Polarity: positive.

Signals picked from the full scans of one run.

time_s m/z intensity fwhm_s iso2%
375 845.522 3.5e4 3 9
375 429.301 2.1e4 3 -
375 504.307 1.6e4 3 -
375 420.789 1.3e4 3 -
375 861.495 4.6e3 3 -
375 303.231 1.0e4 4 -
375 431.250 7.2e3 3 -
375 434.254 4.5e3 3 -
375 796.825 1.8e4 3 -
375 817.471 8.5e3 3 19
375 409.233 7.6e3 3 -
375 478.546 1.3e4 3 -
375 779.512 6.9e3 3 -
375 548.297 5.9e3 4 -
376 292.655 1.4e4 3 -
376 239.665 1.1e4 3 -
376 387.221 8.1e3 3 -
376 780.539 7.0e3 3 -
376 752.796 3.3e4 3 -
376 773.443 1.3e4 3 16
376 735.487 1.3e4 3 -
376 401.287 5.0e3 4 -
376 329.210 5.0e3 3 -
377 357.261 5.4e4 3 -
377 291.252 2.2e4 3 -
377 736.512 8.8e3 2 -
377 568.335 7.3e3 4 -
377 336.309 7.1e3 4 -
377 476.274 4.6e4 3 -
377 335.278 3.4e4 3 -
377 492.240 3.2e4 3 -
377 691.462 2.3e4 3 -
377 729.417 2.0e4 3 14
377 708.968 8.6e3 2 -
377 538.244 7.8e3 3 -
377 255.631 7.4e3 2 -
377 151.096 5.2e3 3 -
377 282.281 4.4e3 3 -
377 436.282 4.0e4 3 3
377 246.623 3.2e4 3 -
377 454.509 1.8e4 3 -
377 449.198 1.6e4 3 9
377 490.223 5.2e3 3 -
378 685.390 2.5e4 3 13
378 664.927 1.5e4 3 -
378 692.479 1.1e4 3 -
378 647.435 3.4e4 3 -
378 343.196 8.7e3 3 -
378 513.262 6.2e3 3 -
378 494.291 2.8e4 3 -
378 648.453 1.4e4 3 -
378 987.574 5.0e3 3 -
379 597.282 2.9e4 3 -
379 502.345 1.4e4 3 -
379 356.527 6.8e3 3 -
379 618.248 6.2e3 3 -
379 518.554 5.2e4 3 -
379 496.856 5.0e4 3 -
379 459.249 4.7e4 3 3
379 309.625 4.3e4 4 -
379 603.410 4.1e4 3 -
379 641.365 2.7e4 3 13
379 620.888 1.8e4 2 -
379 497.970 1.6e4 3 -
379 526.301 1.5e4 3 -
379 507.323 1.4e4 3 -
379 301.634 1.4e4 4 -
379 991.669 9.9e3 3 -
379 524.298 9.4e3 3 -
379 321.182 9.1e3 4 -
379 289.177 8.9e3 4 -
379 762.976 8.2e3 3 -
379 518.732 7.8e3 2 -
379 177.957 7.1e3 4 -
379 557.796 7.1e3 3 -
379 602.273 7.0e3 4 -
379 269.647 6.4e3 3 -
379 586.305 6.4e3 3 -
379 374.189 5.0e3 4 -
379 565.781 4.7e3 3 -
379 258.643 4.2e3 4 -
379 276.654 3.6e4 4 -
379 603.297 2.1e4 3 -
379 564.314 1.7e4 3 -
379 184.073 1.1e4 3 -
379 598.277 8.1e3 3 -
379 318.622 7.8e3 4 -
379 595.257 5.3e3 4 -
380 339.290 3.9e4 4 -
380 475.216 7.1e3 4 -
380 318.118 6.9e3 4 -
380 665.257 5.2e3 4 -
380 604.432 1.6e4 2 7
380 559.384 5.3e4 3 -
380 597.339 2.6e4 2 -
380 544.337 2.2e4 3 -
380 576.846 1.8e4 3 -
380 277.154 1.3e4 3 -
380 528.318 7.4e3 3 -
381 560.399 1.9e4 3 -
381 299.169 8.7e3 4 -
381 280.657 2.3e4 3 -
381 606.306 6.0e3 3 -
381 365.135 2.3e4 8 -
381 532.801 1.1e4 2 -
381 393.261 5.9e3 7 -
381 473.265 4.8e3 2 -
381 561.416 4.3e3 3 -
381 553.313 2.5e4 3 11
381 516.383 1.9e4 3 -
381 554.312 5.9e3 4 -
382 233.190 6.4e3 5 -
382 337.274 4.6e3 5 -
382 488.583 3.3e4 3 -
382 399.251 3.1e4 3 -
382 509.287 1.8e4 3 10
382 493.540 1.2e4 3 -
382 359.205 4.9e3 4 -
382 402.354 1.7e4 4 -
382 517.388 4.9e3 3 -
383 472.359 2.1e4 3 -
383 428.321 1.5e4 2 -
383 271.154 1.3e4 3 -
383 449.501 1.2e4 3 -
383 465.259 1.2e4 4 -
383 315.180 7.9e3 4 -
383 437.205 7.3e3 3 -
383 255.144 4.9e3 3 -
383 444.547 4.8e3 3 -
383 383.278 3.7e4 4 -
383 405.466 1.2e4 3 -
383 384.286 7.2e3 4 -
383 272.933 6.7e3 7 -
383 239.969 8.7e3 3 -
383 356.278 6.7e3 5 -
383 435.309 5.6e3 4 -
384 317.209 2.0e4 4 -
384 400.550 8.3e3 2 -
384 240.267 7.0e3 3 -
384 277.216 8.8e3 3 -
384 184.003 8.6e3 6 -
384 165.988 4.6e3 26 -
385 239.966 8.1e3 3 -
386 536.228 8.0e3 3 -
386 301.609 7.4e3 4 -
386 278.604 6.8e3 3 -
386 581.249 5.6e3 3 -
386 586.241 5.3e3 3 -
386 564.262 4.6e3 3 -
387 480.705 2.1e4 2 -
387 498.230 1.3e4 4 -
387 251.642 1.1e4 2 -
387 308.294 8.4e3 3 -
387 457.204 8.1e3 2 -
387 268.633 5.6e3 4 -
387 260.133 1.8e4 3 -
387 284.330 1.3e4 3 -
387 459.243 1.1e4 3 -
387 279.096 1.0e4 3 -
387 808.582 5.2e3 7 -
387 268.636 4.9e3 4 -
387 470.383 4.8e3 3 -
387 997.558 7.7e3 2 -
387 422.301 7.3e3 3 -
387 725.554 5.5e3 6 -
388 520.308 2.8e4 3 -
388 239.633 1.3e4 3 -
388 435.215 6.3e3 3 -
388 475.413 4.8e3 3 -
388 478.276 2.8e4 3 -
388 629.314 2.1e4 3 -
388 955.542 9.4e3 3 -
388 289.658 8.9e3 4 -
388 497.250 8.5e3 3 -
388 644.263 5.1e3 3 -
388 560.311 4.8e4 3 -
388 606.307 4.6e4 4 5
388 544.576 4.4e4 3 -
388 522.769 4.4e4 3 -
388 485.264 3.8e4 3 -
388 522.887 1.6e4 2 -
388 541.329 1.5e4 3 -
388 528.363 1.2e4 3 -
388 623.296 9.7e3 4 -
388 997.585 8.1e3 2 -
388 184.073 6.1e3 2 -
388 486.261 6.0e3 3 -
388 590.328 6.0e3 4 -
388 500.812 4.2e3 3 -
389 266.284 2.6e4 4 -
389 499.801 2.2e4 3 -
389 438.785 1.6e4 2 -
389 322.631 1.6e4 4 -
389 272.666 1.5e4 4 -
389 525.301 1.1e4 7 -
389 474.227 1.1e4 4 -
389 417.236 9.4e3 4 -
389 420.286 9.3e3 4 -
389 257.601 8.4e3 4 -
389 913.531 8.2e3 3 25
